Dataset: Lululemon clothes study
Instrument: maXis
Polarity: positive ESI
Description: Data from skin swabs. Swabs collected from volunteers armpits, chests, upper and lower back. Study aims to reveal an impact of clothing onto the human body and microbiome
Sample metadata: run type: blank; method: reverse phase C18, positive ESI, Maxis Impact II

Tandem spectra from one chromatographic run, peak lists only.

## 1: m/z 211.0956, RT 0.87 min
mz,I(rel)
123.0421,15
149.0576,100
151.1156,14
153.0952,16
165.0899,16
166.0226,14
193.1193,14
194.0784,13
195.1007,29
211.0927,55

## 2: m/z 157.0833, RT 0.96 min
mz,I(rel)
75.0440,15
95.9746,23
96.0878,13
111.0495,15
111.0789,15
139.0360,19
139.0735,7
141.0838,18
157.0868,100

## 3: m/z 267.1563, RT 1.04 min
mz,I(rel)
108.0832,16
161.0971,19
165.1309,16
183.0695,19
183.1057,19
191.0909,14
221.1402,16
232.1606,16
249.0522,16
267.1573,100

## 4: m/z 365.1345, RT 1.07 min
mz,I(rel)
117.0918,19
133.0849,18
157.0882,13
177.1127,15
179.0314,25
209.0856,28
304.0873,21
348.3207,19
349.0459,15
365.1361,100

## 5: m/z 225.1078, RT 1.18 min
mz,I(rel)
105.0324,21
130.0603,22
141.9653,33
143.1160,25
149.0952,17
151.0763,17
159.9690,14
206.0398,21
209.1559,18
225.1089,100

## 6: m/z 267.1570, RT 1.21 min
mz,I(rel)
107.0833,19
135.0979,19
139.0734,25
179.1031,21
207.0644,31
209.0868,19
224.9917,23
231.1389,27
244.0238,22
267.1565,100

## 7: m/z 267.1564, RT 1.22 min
mz,I(rel)
125.0629,23
128.9613,25
155.1052,22
211.1222,19
218.0770,26
249.1299,21
251.1814,23
264.0750,19
265.1408,17
267.1570,100

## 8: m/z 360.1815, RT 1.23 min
mz,I(rel)
105.0367,51
149.0614,26
163.0755,100
167.0688,21
181.0623,22
199.0821,28
220.0607,25
340.1075,25
342.2262,29
358.1193,23

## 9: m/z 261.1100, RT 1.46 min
mz,I(rel)
97.0626,21
145.0862,28
180.0830,29
199.0625,22
207.0964,22
227.1616,34
235.0891,23
245.0694,39
245.1831,29
261.1133,100

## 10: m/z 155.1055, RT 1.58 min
mz,I(rel)
97.0820,26
109.1000,22
111.0817,21
115.1046,23
139.0757,29
155.1069,100

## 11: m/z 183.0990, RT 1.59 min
mz,I(rel)
113.9473,8
117.9552,8
123.0464,10
141.9557,11
159.9677,17
160.0495,9
166.0942,8
167.1073,9
177.9808,7
183.0983,100

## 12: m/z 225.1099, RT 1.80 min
mz,I(rel)
119.0827,21
130.0763,17
141.0911,15
144.1042,36
149.1366,19
151.0764,16
153.0976,15
165.0899,21
209.1506,36
225.1079,100

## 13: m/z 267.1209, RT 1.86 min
mz,I(rel)
105.0733,51
148.9787,80
163.1128,100
173.0939,73
202.9104,63
219.1044,68
249.1590,46
251.1844,51
265.1828,46
267.1176,46

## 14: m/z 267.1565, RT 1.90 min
mz,I(rel)
87.0479,25
123.0774,27
150.0963,21
153.0926,45
155.0653,23
181.0138,25
249.1400,23
252.0023,29
263.0562,25
267.1554,100

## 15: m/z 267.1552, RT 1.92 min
mz,I(rel)
95.0483,87
111.1147,91
125.0630,100
168.0820,78
179.0103,100
186.0240,84
193.0867,87
250.1411,81
251.1311,78
257.0673,84

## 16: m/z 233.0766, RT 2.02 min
mz,I(rel)
101.0604,34
142.1365,26
171.1008,14
189.0293,20
192.9208,18
199.1047,13
216.0556,21
217.1430,27
221.1080,20
233.0783,100

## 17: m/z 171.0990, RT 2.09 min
mz,I(rel)
109.0751,17
124.0405,14
125.0985,24
128.0537,22
139.0336,18
142.0580,13
153.0888,14
171.1011,100

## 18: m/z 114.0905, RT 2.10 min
mz,I(rel)
113.0576,28
113.8370,28
114.0560,20
114.0916,100

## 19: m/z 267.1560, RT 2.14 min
mz,I(rel)
88.9517,17
122.9031,16
136.0674,12
213.1409,12
215.1430,16
251.0803,17
251.1371,19
251.1908,13
254.0458,25
267.1557,100

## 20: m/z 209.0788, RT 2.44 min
mz,I(rel)
105.0298,18
117.0702,16
121.1058,18
145.1124,14
149.0574,13
151.1082,16
151.1253,13
167.0325,15
173.1069,13
209.0754,100

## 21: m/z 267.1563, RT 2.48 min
mz,I(rel)
91.0545,23
137.0588,27
156.0590,22
171.1240,24
193.0560,30
209.1172,34
213.0740,25
249.1153,38
251.2033,22
267.1538,100

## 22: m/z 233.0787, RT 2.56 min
mz,I(rel)
125.0895,14
161.1677,18
173.0627,14
174.0593,11
179.1032,12
182.0845,11
198.0211,12
206.1028,17
214.1508,22
233.0804,100

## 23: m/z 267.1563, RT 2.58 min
mz,I(rel)
107.0463,16
149.0928,14
155.1496,24
162.0994,14
174.0698,23
191.1045,15
192.0776,15
193.1167,14
222.0560,14
267.1537,100

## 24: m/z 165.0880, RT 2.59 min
mz,I(rel)
95.0831,17
123.1105,16
133.0296,16
165.0898,100

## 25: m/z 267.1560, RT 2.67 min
mz,I(rel)
107.0771,12
125.0961,13
139.0335,15
175.1223,13
190.1064,12
203.1542,15
223.0780,12
225.9276,12
249.1498,26
267.1553,100

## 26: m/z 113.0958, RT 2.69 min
mz,I(rel)
93.0721,39
95.0861,36
113.0942,100

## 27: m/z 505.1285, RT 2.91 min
mz,I(rel)
181.0471,28
195.1759,23
208.1436,23
209.1533,100
213.1864,28
261.1124,28
262.1141,22
267.1563,28
382.1852,23
505.1222,64

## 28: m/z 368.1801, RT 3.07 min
mz,I(rel)
113.0715,12
125.0676,13
175.1324,17
209.1521,34
218.1310,31
236.1398,100
237.1434,25
349.1975,16
366.1609,17
366.2416,15

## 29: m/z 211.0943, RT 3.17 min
mz,I(rel)
98.9857,22
105.0332,36
106.0759,19
120.0909,26
149.0574,60
150.0645,18
165.1281,25
181.0861,18
192.1133,19
211.0936,100

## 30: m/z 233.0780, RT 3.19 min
mz,I(rel)
101.0602,19
117.0530,17
128.0604,16
146.1073,15
174.0988,15
189.1604,19
193.0753,21
194.0784,30
213.0972,20
233.0779,100

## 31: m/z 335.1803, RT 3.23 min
mz,I(rel)
111.0434,14
133.0667,15
149.0688,21
191.1077,15
196.1065,18
247.1641,12
252.9997,13
259.1758,15
301.1705,15
335.1844,100

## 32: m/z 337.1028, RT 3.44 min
mz,I(rel)
109.0627,20
137.0612,21
160.1027,20
258.1826,28
291.0850,20
291.1581,22
307.1754,23
319.1892,23
335.1837,79
337.1046,100

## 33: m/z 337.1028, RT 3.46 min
mz,I(rel)
167.1176,19
219.0497,17
244.1051,20
257.1213,16
262.0819,17
291.0917,17
317.1750,19
328.1532,18
335.1824,22
337.1034,100

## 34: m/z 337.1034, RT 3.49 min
mz,I(rel)
167.1151,19
175.1332,18
210.1135,20
239.1503,17
274.1234,19
279.1647,17
300.1274,24
335.1557,19
335.2100,44
337.1019,100

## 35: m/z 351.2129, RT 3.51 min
mz,I(rel)
95.0501,12
143.0733,12
213.1584,12
218.1459,11
221.1580,14
289.1108,13
318.1333,11
349.2004,12
349.2324,13
351.2118,100

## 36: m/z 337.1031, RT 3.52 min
mz,I(rel)
151.0716,32
183.0857,35
219.0956,30
219.1340,30
243.1073,36
317.0934,34
319.1891,39
320.1897,30
335.1977,52
337.1035,100

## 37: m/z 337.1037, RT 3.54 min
mz,I(rel)
177.1259,21
219.1664,17
246.1036,25
257.0510,17
257.2011,20
321.2132,18
327.6699,24
331.2086,21
335.1826,100
337.1056,89

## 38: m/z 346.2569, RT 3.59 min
mz,I(rel)
137.0961,29
157.1256,22
174.1226,21
235.1103,22
263.1307,21
271.1180,24
291.1698,20
309.2045,39
313.1658,20
346.2599,100

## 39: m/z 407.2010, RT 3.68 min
mz,I(rel)
168.0999,16
173.1097,15
197.1199,17
209.0842,19
227.1299,26
233.1172,15
251.1230,39
377.1872,16
405.1953,22
407.2032,100

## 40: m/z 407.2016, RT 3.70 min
mz,I(rel)
173.1005,20
173.1620,20
197.1365,23
227.1477,20
251.1264,55
265.1384,32
293.1392,37
321.1559,22
405.1932,34
407.2040,100

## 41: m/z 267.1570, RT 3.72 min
mz,I(rel)
147.0765,20
173.0807,23
183.1055,29
209.1531,19
218.0885,23
220.1077,20
233.0260,20
236.1066,21
240.0890,19
267.1546,100

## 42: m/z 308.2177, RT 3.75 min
mz,I(rel)
155.0380,51
179.1074,49
224.1353,42
228.1181,46
234.1613,47
238.1674,46
263.1630,39
265.1501,45
290.1408,42
308.2177,100

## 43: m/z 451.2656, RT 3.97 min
mz,I(rel)
178.0921,19
203.1206,20
242.1504,18
251.1283,18
394.2075,19
431.2469,29
432.2802,16
449.2115,20
449.2521,25
451.2647,100

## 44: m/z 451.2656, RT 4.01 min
mz,I(rel)
151.0371,15
241.1393,13
245.1387,26
261.1690,15
267.1352,14
277.1516,14
331.1250,15
433.2548,17
449.2445,21
451.2664,100

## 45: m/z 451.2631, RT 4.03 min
mz,I(rel)
105.0693,15
251.1235,20
261.1117,17
335.1814,36
393.2278,17
415.2592,16
431.2548,20
449.2139,17
449.2523,17
451.2657,100

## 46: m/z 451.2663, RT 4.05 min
mz,I(rel)
165.1027,14
211.0986,14
227.1250,15
274.1694,15
285.1423,16
294.0620,14
336.1776,18
431.2592,14
449.2467,32
451.2667,100

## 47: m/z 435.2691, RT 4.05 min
mz,I(rel)
157.0881,14
167.0712,15
227.1268,18
231.1257,22
245.1384,21
263.0815,14
401.2200,24
419.2335,11
433.2559,16
435.2701,100

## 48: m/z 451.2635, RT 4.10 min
mz,I(rel)
227.1261,22
251.1252,29
267.1159,17
303.1225,17
335.1850,24
432.2219,23
441.9183,23
449.2243,29
449.2556,22
451.2636,100

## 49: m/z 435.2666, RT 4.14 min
mz,I(rel)
107.1080,18
167.0659,16
203.0747,16
219.1012,17
249.1084,17
291.1950,22
293.1403,18
401.2212,20
433.2315,34
435.2702,100

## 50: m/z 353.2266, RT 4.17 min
mz,I(rel)
110.0966,24
133.1009,26
163.1102,19
177.0516,27
185.0905,21
223.1377,22
247.0760,19
317.2989,25
351.2120,44
353.2277,100

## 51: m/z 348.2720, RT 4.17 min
mz,I(rel)
95.0462,43
99.0674,49
172.1075,44
173.1175,100
194.0672,47
195.1366,69
213.1528,43
271.1571,49
277.2213,83
292.1594,46

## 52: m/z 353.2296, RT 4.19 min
mz,I(rel)
139.1167,20
181.1187,14
183.0994,17
196.1678,14
211.1311,17
224.1507,17
239.1709,17
247.0890,15
351.2129,25
353.2320,100

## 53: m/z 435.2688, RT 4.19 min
mz,I(rel)
183.0697,11
290.2093,10
319.1991,11
323.1009,11
351.2112,10
417.2633,28
433.2282,16
433.2353,13
433.2539,18
435.2688,100

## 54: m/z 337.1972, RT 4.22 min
mz,I(rel)
118.0920,16
123.1132,15
193.0843,14
263.0894,14
293.2097,14
302.1810,17
319.1936,26
321.2141,15
335.2211,26
337.2010,100

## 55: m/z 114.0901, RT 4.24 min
mz,I(rel)
113.0544,17
113.9647,24
114.0924,100

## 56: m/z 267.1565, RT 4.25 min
mz,I(rel)
109.0480,14
139.0804,12
151.1228,12
161.1322,12
168.1022,12
185.0985,10
197.1280,14
249.1490,17
251.1999,11
267.1545,100

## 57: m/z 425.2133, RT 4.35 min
mz,I(rel)
123.0800,20
225.1508,22
227.0914,24
306.2134,22
317.1437,20
407.1231,20
423.1516,22
423.2461,35
423.2790,25
425.2136,100

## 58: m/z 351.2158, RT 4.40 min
mz,I(rel)
117.0228,26
238.9457,25
252.1068,25
267.1776,24
279.1512,23
315.7081,31
333.2048,38
339.0979,23
349.1988,62
351.2154,100

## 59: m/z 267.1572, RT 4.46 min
mz,I(rel)
95.0833,26
121.0972,22
159.0789,27
187.1148,23
190.1288,21
191.1092,21
223.1291,21
231.1425,24
249.1835,21
267.1554,100

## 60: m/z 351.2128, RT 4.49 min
mz,I(rel)
125.0943,22
181.1189,21
183.0995,26
195.1401,20
208.0722,22
257.0739,21
333.3002,23
349.1716,22
349.2044,45
351.2112,100

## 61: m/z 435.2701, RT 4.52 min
mz,I(rel)
107.0733,5
149.1369,6
207.1366,5
213.1150,5
219.1490,5
233.0843,5
246.1414,8
433.2241,9
433.2573,13
435.2727,100

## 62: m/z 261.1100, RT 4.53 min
mz,I(rel)
113.0596,24
143.1021,22
148.0760,31
149.1320,23
183.0428,26
221.0960,29
245.1285,23
247.0795,29
248.1199,28
261.1123,100

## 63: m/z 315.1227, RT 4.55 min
mz,I(rel)
93.0724,20
149.0592,100
150.0674,26
163.0774,23
175.1201,23
185.1260,27
220.0963,29
267.0966,25
281.2184,25
295.0467,23

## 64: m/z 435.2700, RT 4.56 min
mz,I(rel)
83.0464,17
227.1245,22
227.1368,15
245.1401,26
250.1629,19
257.0734,16
276.1482,18
346.1942,19
433.2556,32
435.2723,100

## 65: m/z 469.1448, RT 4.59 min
mz,I(rel)
99.0374,8
109.0563,7
169.0486,7
267.1610,10
339.2223,8
360.1869,7
414.6786,8
419.2761,7
467.2540,12
469.1451,100

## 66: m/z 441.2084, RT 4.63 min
mz,I(rel)
109.0646,34
131.0889,19
165.0923,21
211.0900,21
227.1266,24
289.1781,19
298.1567,25
363.2016,18
439.2291,100
441.2063,81

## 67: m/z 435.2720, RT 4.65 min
mz,I(rel)
113.0596,17
217.1547,12
246.1422,14
273.0630,10
317.2144,10
399.2408,16
400.2408,18
433.1836,10
433.2549,14
435.2719,100

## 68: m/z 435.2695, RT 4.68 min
mz,I(rel)
95.0851,27
174.0622,28
227.1328,35
229.1393,45
233.0659,29
267.1877,27
400.2408,44
419.2746,26
433.2548,55
435.2746,100

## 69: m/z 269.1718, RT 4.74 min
mz,I(rel)
96.0524,27
111.0744,23
150.1327,22
152.0543,21
191.1923,30
203.0603,26
207.1817,29
223.1283,100
261.0409,21
269.1713,73

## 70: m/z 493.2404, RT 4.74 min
mz,I(rel)
91.0562,12
93.0644,11
151.1103,10
153.0874,12
184.0377,13
189.1244,20
208.0683,11
234.1762,12
491.3217,11
493.2395,100

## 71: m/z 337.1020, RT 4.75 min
mz,I(rel)
79.0501,19
95.0848,19
156.1382,21
229.0753,21
259.1267,21
291.1962,24
305.0909,22
335.1726,23
335.2180,36
337.1026,100

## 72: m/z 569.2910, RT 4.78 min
mz,I(rel)
107.0853,16
125.0957,16
245.1294,16
341.1911,16
409.1830,17
481.2765,16
535.3318,23
566.3381,18
567.3137,21
569.2932,100

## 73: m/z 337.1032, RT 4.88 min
mz,I(rel)
115.1133,17
147.1152,19
151.0739,23
185.0986,18
193.1224,20
277.0954,20
319.1890,22
335.1924,22
335.2176,47
337.1050,100

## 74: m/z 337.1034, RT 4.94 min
mz,I(rel)
115.1135,20
125.1009,18
145.1366,22
185.1369,16
193.0840,17
199.1497,18
220.0963,17
321.1673,16
335.2188,16
337.1059,100

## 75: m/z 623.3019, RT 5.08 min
mz,I(rel)
100.0462,6
159.1183,6
209.0812,6
435.1996,10
437.2085,13
438.2215,7
591.3745,6
606.4093,6
621.4009,13
623.3083,100

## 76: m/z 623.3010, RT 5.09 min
mz,I(rel)
209.0765,14
212.0958,8
227.1299,13
379.1470,8
435.1966,28
437.2144,15
621.3209,10
621.3542,12
621.3958,12
623.3068,100

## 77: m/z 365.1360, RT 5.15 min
mz,I(rel)
131.9733,25
133.0990,24
136.1258,24
147.0818,25
198.0862,31
219.0962,24
254.1163,25
281.1653,30
313.1947,26
365.1359,100

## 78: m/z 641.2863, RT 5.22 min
mz,I(rel)
171.1212,20
173.1618,20
227.0609,30
227.1292,33
245.0694,53
337.1019,21
453.1832,56
471.1886,41
506.0578,22
641.2878,100

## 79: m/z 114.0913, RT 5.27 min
mz,I(rel)
114.0667,27
114.0914,100

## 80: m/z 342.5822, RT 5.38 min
mz,I(rel)
105.0339,95
141.1337,12
149.0593,100
154.9637,15
163.0744,24
164.0781,13
239.0047,15
265.0065,17
283.0262,47
285.0076,20

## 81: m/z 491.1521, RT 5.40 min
mz,I(rel)
105.0331,18
149.0595,27
160.9900,6
267.0535,6
285.0644,8
334.0966,100
335.0989,9
371.0791,9
475.1052,10
476.1107,6

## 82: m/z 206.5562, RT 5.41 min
mz,I(rel)
81.0297,31
105.0121,26
105.0329,100
106.0391,19
150.9810,18
178.9727,15
179.0087,18
193.9758,15
195.0521,30
197.0106,17

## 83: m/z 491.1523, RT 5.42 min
mz,I(rel)
105.0341,9
149.0607,29
160.9913,4
249.0407,5
267.0515,5
334.0976,100
335.0993,9
353.0731,4
371.0801,6
475.1058,17

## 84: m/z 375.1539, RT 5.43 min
mz,I(rel)
105.0346,11
109.0690,9
149.0336,10
149.0605,100
150.0661,14
159.1140,10
238.2446,8
279.1249,10
279.2015,9
315.1267,10

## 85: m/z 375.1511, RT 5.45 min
mz,I(rel)
99.0304,18
147.9764,21
149.0600,100
150.0614,33
171.1161,22
199.1662,18
267.1614,19
299.2688,21
359.1825,20
373.2052,21

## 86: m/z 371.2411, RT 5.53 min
mz,I(rel)
99.0404,21
113.9326,21
117.0702,22
125.0936,21
127.1112,24
189.0975,22
193.1335,28
262.1366,27
268.2367,25
371.2405,100

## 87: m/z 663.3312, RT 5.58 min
mz,I(rel)
97.0956,19
161.1371,17
171.1002,18
181.0890,18
202.1306,19
204.1060,19
251.1270,18
401.2000,18
661.3820,36
663.3347,100

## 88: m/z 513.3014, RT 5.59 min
mz,I(rel)
155.0849,21
157.0778,24
223.0926,21
269.1469,26
327.2475,21
467.2599,100
468.2597,36
510.1738,22
511.3351,49
513.3090,24

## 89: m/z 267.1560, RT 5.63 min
mz,I(rel)
108.0503,24
115.0729,27
127.1137,24
135.0844,35
166.0948,26
195.0927,25
203.1747,26
223.0519,19
251.2006,22
267.1520,100

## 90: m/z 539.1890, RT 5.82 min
mz,I(rel)
163.1102,21
165.0899,22
177.0172,23
225.1157,28
263.2340,23
267.1602,31
269.1115,22
393.2112,29
507.4975,23
539.1911,100

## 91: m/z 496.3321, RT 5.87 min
mz,I(rel)
104.1073,30
119.0826,9
184.0752,38
207.0960,10
250.1989,9
259.1175,10
313.2659,12
478.3433,15
494.7518,10
496.3380,100

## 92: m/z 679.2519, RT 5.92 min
mz,I(rel)
133.1015,12
141.0917,13
336.9840,12
337.0525,14
337.1052,100
337.2509,12
338.1102,45
353.1981,13
365.1356,57
366.1437,19

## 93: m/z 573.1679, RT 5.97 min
mz,I(rel)
99.0444,6
107.0815,5
191.1710,5
199.1299,5
250.1505,5
313.2833,7
365.1272,5
550.5132,7
571.3735,5
573.1736,100

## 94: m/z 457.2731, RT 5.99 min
mz,I(rel)
229.0339,27
229.1605,27
247.1641,34
260.1321,27
307.2001,35
361.1408,28
426.9885,30
442.2413,32
448.7733,35
457.2772,100

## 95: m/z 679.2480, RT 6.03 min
mz,I(rel)
109.0463,11
137.0917,11
184.0746,22
337.1047,71
338.1048,16
365.1371,100
366.1376,20
367.1405,13
385.2053,11
543.8197,12

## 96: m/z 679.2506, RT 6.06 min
mz,I(rel)
123.0775,18
153.0977,13
251.1940,12
337.1028,72
338.1104,23
339.1055,13
365.1379,100
366.1338,31
507.2556,12
677.4326,16

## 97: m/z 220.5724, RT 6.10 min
mz,I(rel)
105.0331,100
106.0394,26
150.9838,21
160.9888,17
163.0751,28
179.0022,29
197.0141,20
203.0670,17
209.0645,25
215.0204,74

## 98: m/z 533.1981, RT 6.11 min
mz,I(rel)
105.0322,25
163.0766,32
179.0063,13
301.1094,15
362.1273,100
363.1371,26
399.1168,19
400.1216,14
503.1413,29
523.1585,13

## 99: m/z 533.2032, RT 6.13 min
mz,I(rel)
123.0666,26
133.0827,23
153.0264,35
193.1310,24
351.1589,26
362.1305,100
363.1287,45
365.1342,44
504.1409,39
515.3932,24

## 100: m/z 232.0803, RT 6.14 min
mz,I(rel)
105.0318,100
106.0391,32
160.9850,38
161.0086,49
179.0089,41
196.0086,31
197.0122,68
200.0582,35
209.0582,41
215.0187,94

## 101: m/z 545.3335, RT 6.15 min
mz,I(rel)
99.0424,25
137.1311,24
163.0761,24
171.1084,26
213.1139,77
227.1238,50
309.1610,25
365.1303,43
371.2398,100
528.3289,47

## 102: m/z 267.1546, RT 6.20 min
mz,I(rel)
123.0444,83
125.0629,78
171.8229,100
191.0772,89
207.2080,75
209.1187,64
248.0914,81
249.1496,81
251.1655,61

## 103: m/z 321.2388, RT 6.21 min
mz,I(rel)
149.0589,23
175.0988,19
223.1675,19
319.1998,19
319.2354,11
321.2434,100

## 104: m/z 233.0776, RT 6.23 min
mz,I(rel)
105.0713,21
186.1161,22
199.1268,16
215.1312,23
217.1133,21
233.0771,100

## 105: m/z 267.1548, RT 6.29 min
mz,I(rel)
118.0636,22
138.1007,13
143.0830,16
149.0979,16
150.1088,29
172.9867,19
175.1148,19
247.0857,14
265.1765,13
267.1562,100

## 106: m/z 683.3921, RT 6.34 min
mz,I(rel)
95.0812,52
184.0743,51
271.1278,42
365.1404,62
449.2532,49
637.3566,100
638.3635,64
680.4112,58
680.9222,65
681.4103,50

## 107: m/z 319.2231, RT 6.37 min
mz,I(rel)
99.0799,24
109.0979,22
157.1229,23
165.0872,20
171.1681,23
198.0238,15
246.1438,21
317.2065,17
317.2951,19
319.2220,100

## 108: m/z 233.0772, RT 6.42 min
mz,I(rel)
139.0196,10
160.9834,10
174.0727,12
176.0938,21
233.0786,100

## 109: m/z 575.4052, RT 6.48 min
mz,I(rel)
337.1104,18
338.1202,17
365.1395,19
380.2805,15
398.2234,15
435.2669,18
567.8288,15
573.2897,19
573.3218,17
575.4119,100

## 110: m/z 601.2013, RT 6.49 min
mz,I(rel)
133.0850,17
233.0786,20
261.1158,11
376.2134,11
381.0920,24
381.7185,11
432.2430,13
479.1646,12
575.7953,16
601.2037,100

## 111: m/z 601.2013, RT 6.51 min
mz,I(rel)
99.1178,10
107.0650,11
132.0737,14
133.0896,10
179.1115,10
233.0761,16
479.1628,12
598.4619,14
599.3671,14
601.2037,100

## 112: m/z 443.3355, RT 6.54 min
mz,I(rel)
97.0684,13
135.1144,11
173.0914,10
233.0829,12
265.1214,10
265.2511,15
274.1432,10
313.1942,10
441.3176,21
443.3338,100

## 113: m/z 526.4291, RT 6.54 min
mz,I(rel)
111.0790,36
133.0858,67
177.1209,27
179.1061,30
245.1366,28
284.2118,30
508.3538,27
508.3883,27
510.5623,28
526.4313,100

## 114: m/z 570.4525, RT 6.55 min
mz,I(rel)
89.0626,29
261.1286,23
271.2624,18
300.1517,19
333.6743,19
552.4445,25
553.4275,23
554.4247,41
568.8654,23
570.4588,100

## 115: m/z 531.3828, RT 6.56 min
mz,I(rel)
125.0962,14
139.1487,9
203.1516,11
205.1605,9
207.0990,10
233.0763,9
276.1481,10
321.2238,10
327.2554,10
531.3862,100

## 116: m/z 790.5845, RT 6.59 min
mz,I(rel)
133.0828,27
177.1126,10
254.1159,10
295.2383,11
319.1966,9
501.7719,11
587.3890,11
630.3057,11
773.5626,9
790.5867,100

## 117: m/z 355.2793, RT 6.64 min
mz,I(rel)
167.1428,13
232.1355,11
267.1768,17
273.1209,12
291.1926,9
295.2643,10
299.2536,11
331.2945,11
353.2710,10
355.2797,100

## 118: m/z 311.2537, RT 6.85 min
mz,I(rel)
99.0505,16
123.0866,11
131.0916,11
143.1141,13
169.1061,13
227.2053,10
240.2224,11
292.1090,11
309.1230,11
311.2576,100
